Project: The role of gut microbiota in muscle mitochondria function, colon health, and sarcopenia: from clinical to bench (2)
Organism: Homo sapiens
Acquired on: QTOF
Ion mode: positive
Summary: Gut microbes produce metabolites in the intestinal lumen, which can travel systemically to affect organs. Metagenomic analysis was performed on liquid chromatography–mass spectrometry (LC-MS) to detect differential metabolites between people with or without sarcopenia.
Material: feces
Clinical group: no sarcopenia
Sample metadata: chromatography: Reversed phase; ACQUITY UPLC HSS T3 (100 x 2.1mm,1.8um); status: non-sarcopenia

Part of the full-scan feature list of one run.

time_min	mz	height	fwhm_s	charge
7.97	300.289	3.4e2	14	-
7.97	69.995	2.9e2	3	-
7.99	462.258	6.5e2	4	-
8.03	386.325	2.8e2	2	-
8.05	321.240	8.3e2	31	-
8.06	240.987	3.4e2	31	-
8.06	229.140	3.4e2	4	-
8.09	453.166	6.0e2	4	-
8.10	457.292	8.0e2	4	-
8.11	119.085	8.5e2	4	-
8.11	457.330	3.8e2	5	-
8.11	349.198	3.6e2	5	-
8.12	531.328	8.3e2	4	-
8.12	473.326	6.7e2	3	-
8.12	515.333	4.9e2	5	-
8.12	332.279	4.0e2	39	-
8.13	425.341	3.8e2	4	-
8.16	462.258	7.5e2	3	-
8.17	89.060	3.1e2	3	-
8.25	418.388	9.3e2	5	-
8.25	80.948	3.8e2	10	-
8.25	600.416	2.7e2	4	-
8.27	517.348	7.0e2	16	-
8.27	158.997	3.6e2	7	-
8.27	531.328	5.5e2	9	-
8.28	473.325	4.8e2	11	-
8.30	892.549	9.5e2	2	1
8.30	500.259	8.5e2	2	-
8.30	415.281	8.4e2	3	-
8.30	410.326	4.3e2	2	-
8.31	442.339	3.1e2	8	-
8.32	95.086	2.9e2	2	-
8.32	269.211	2.7e2	3	-
8.34	459.346	8.3e2	14	-
8.34	852.623	5.6e2	2	-
8.34	408.310	3.2e2	2	-
8.35	314.269	8.9e2	44	-
8.36	415.322	4.0e2	2	-
8.36	81.070	3.7e2	7	-
8.36	897.675	9.7e2	2	1
8.36	476.304	8.7e2	3	1
8.37	520.339	6.6e2	2	-
8.37	298.246	4.1e2	19	-
8.37	346.258	3.3e2	14	-
8.38	441.336	1.0e3	11	-
8.40	351.253	5.3e2	3	-
8.41	457.331	9.3e2	13	-
8.41	391.246	3.9e2	3	-
8.41	94.041	4.4e2	44	-
8.42	475.341	9.1e2	29	-
8.42	487.266	4.6e2	2	-
8.42	289.141	4.3e2	2	-
8.43	320.228	4.0e2	21	-
8.46	98.962	3.1e2	12	-
8.46	207.159	3.0e2	5	-
8.46	309.205	3.0e2	11	-
8.47	338.967	4.0e2	16	-
8.48	476.344	3.5e2	6	-
8.49	400.379	3.2e2	3	-
8.50	392.254	1.0e3	3	-
8.51	414.236	4.0e2	3	-
8.51	158.997	3.2e2	7	-
8.51	165.091	2.7e2	5	-
8.52	437.193	8.9e2	4	-
8.52	415.211	6.7e2	4	-
8.53	158.964	2.7e2	4	-
8.54	157.975	7.4e2	137	-
8.55	332.279	3.8e2	35	-
8.56	229.140	3.1e2	24	-
8.60	328.247	2.9e2	10	-
8.61	262.982	6.5e2	30	-
8.61	186.118	2.8e2	7	-
8.62	158.964	2.9e2	6	-
8.63	457.367	5.5e2	3	-
8.63	291.193	3.4e2	16	-
8.66	311.221	3.8e2	5	-
8.71	426.345	3.3e2	14	-
8.71	400.342	6.4e2	6	-
8.72	291.194	2.8e2	4	-
8.73	207.159	3.1e2	14	-
8.76	104.107	4.4e2	2	-
8.77	349.235	3.8e2	4	-
8.78	344.279	5.9e2	3	-
8.80	641.401	1.0e3	3	-
8.81	601.420	8.2e2	24	-
8.81	165.091	3.5e2	17	-
8.81	332.331	7.3e2	7	-
8.83	461.361	3.9e2	22	-
8.83	320.228	3.3e2	12	-
8.88	293.210	2.9e2	5	-
8.89	398.253	5.7e2	2	-
8.89	229.141	4.3e2	60	-
8.89	94.041	4.2e2	6	-
8.93	158.964	3.1e2	12	-
8.95	89.060	2.6e2	4	-
8.97	478.321	5.9e2	5	-
8.97	98.962	3.4e2	10	-
8.98	426.356	6.3e2	8	-
9.00	480.307	4.1e2	4	-
9.00	279.232	1.1e3	80	-
9.00	389.266	4.1e2	5	-
9.00	94.041	3.6e2	11	-
9.01	529.889	5.9e2	89	-
9.01	367.284	4.4e2	6	-
9.02	438.297	3.8e2	2	-
9.07	457.278	4.5e2	32	-
9.07	351.214	3.5e2	27	-
9.07	293.210	3.5e2	11	-
9.08	522.354	5.4e2	5	-
9.09	452.321	6.0e2	19	-
9.09	570.916	2.7e2	3	-
9.10	107.967	7.0e2	69	-
9.12	541.260	3.5e2	2	-
9.13	104.993	1.0e3	79	-
9.15	317.208	3.6e2	2	-
9.15	441.336	3.2e2	8	-
9.15	277.216	3.1e2	2	-
9.15	560.392	2.6e2	3	-
9.20	402.394	3.4e2	4	-
9.21	94.041	3.2e2	6	-
9.22	501.354	8.8e2	12	1
9.22	158.964	3.7e2	18	-
9.23	207.159	3.2e2	12	-
9.23	320.228	3.1e2	12	-
9.25	295.226	5.9e2	3	-
9.26	277.215	2.6e2	2	-
9.29	322.274	4.3e2	2	-
9.29	293.211	2.9e2	5	-
9.30	89.060	3.3e2	15	-
9.33	405.297	5.5e2	18	-
9.34	570.915	2.8e2	13	-
9.35	317.209	3.2e2	2	-
9.35	532.336	6.2e2	5	-
9.36	80.948	4.7e2	92	-
9.37	130.160	4.4e2	245	-
9.37	459.346	3.2e2	10	-
9.40	618.427	9.5e2	3	1
9.40	395.276	3.7e2	4	-
9.44	391.224	6.1e2	3	-
9.45	317.247	6.1e2	3	-
9.46	223.170	6.7e2	5	-
9.47	439.356	5.5e2	4	-
9.50	207.159	3.2e2	25	-
9.50	385.346	2.9e2	8	-
9.51	142.975	3.2e2	3	-
9.52	395.276	6.5e2	3	-
9.53	417.225	6.6e2	3	-
9.54	335.219	5.1e2	16	-
9.56	279.159	6.6e2	6	-
9.56	333.203	3.4e2	7	-
9.57	149.023	1.0e3	5	-
9.57	301.141	7.4e2	5	-
9.58	457.285	2.7e2	4	-
9.59	89.060	2.7e2	5	-
9.60	101.950	3.4e2	7	-
9.61	482.403	2.6e2	5	-
9.62	94.041	3.9e2	20	-
9.63	395.276	5.0e2	3	-
9.66	186.118	3.2e2	4	-
9.68	385.346	3.2e2	6	-
9.69	537.165	3.8e2	27	-
9.69	618.426	3.4e2	3	-
9.72	485.360	4.2e2	15	-
9.73	295.227	3.2e2	5	-
9.74	517.349	3.9e2	6	-
9.74	482.405	2.8e2	5	-
9.76	428.365	5.6e2	24	-
9.79	124.024	3.4e2	2	-
9.79	335.218	2.9e2	5	-
9.80	158.964	3.7e2	29	-
9.84	645.501	5.9e2	4	-
9.84	265.253	4.0e2	2	-
9.86	170.117	3.6e2	2	-
9.86	425.340	3.0e2	3	-
9.89	443.351	1.1e3	45	-
9.89	349.273	5.1e2	7	-
9.89	526.430	2.8e2	3	-
9.91	89.060	2.4e2	4	-
9.92	457.289	4.7e2	3	-
9.93	346.270	6.9e2	2	-
9.94	229.140	3.8e2	8	-
9.97	80.948	3.6e2	12	-
9.98	553.280	6.5e2	4	-
9.98	207.159	3.1e2	10	-
9.99	524.370	5.8e2	7	-
9.99	427.245	4.5e2	2	-
9.99	124.024	2.9e2	4	-
10.00	461.362	8.1e2	35	-
10.00	305.246	5.1e2	28	-
10.00	688.518	4.8e2	6	-
10.00	385.346	4.8e2	36	-
10.03	644.493	8.3e2	7	1
10.03	605.422	3.3e2	4	-
10.05	441.261	3.3e2	2	-
10.07	444.356	3.5e2	3	-
10.07	601.470	3.5e2	7	-
10.08	281.248	6.1e2	4	-
10.08	299.258	5.3e2	4	-
10.09	343.222	5.9e2	3	-
10.09	94.041	3.5e2	25	-
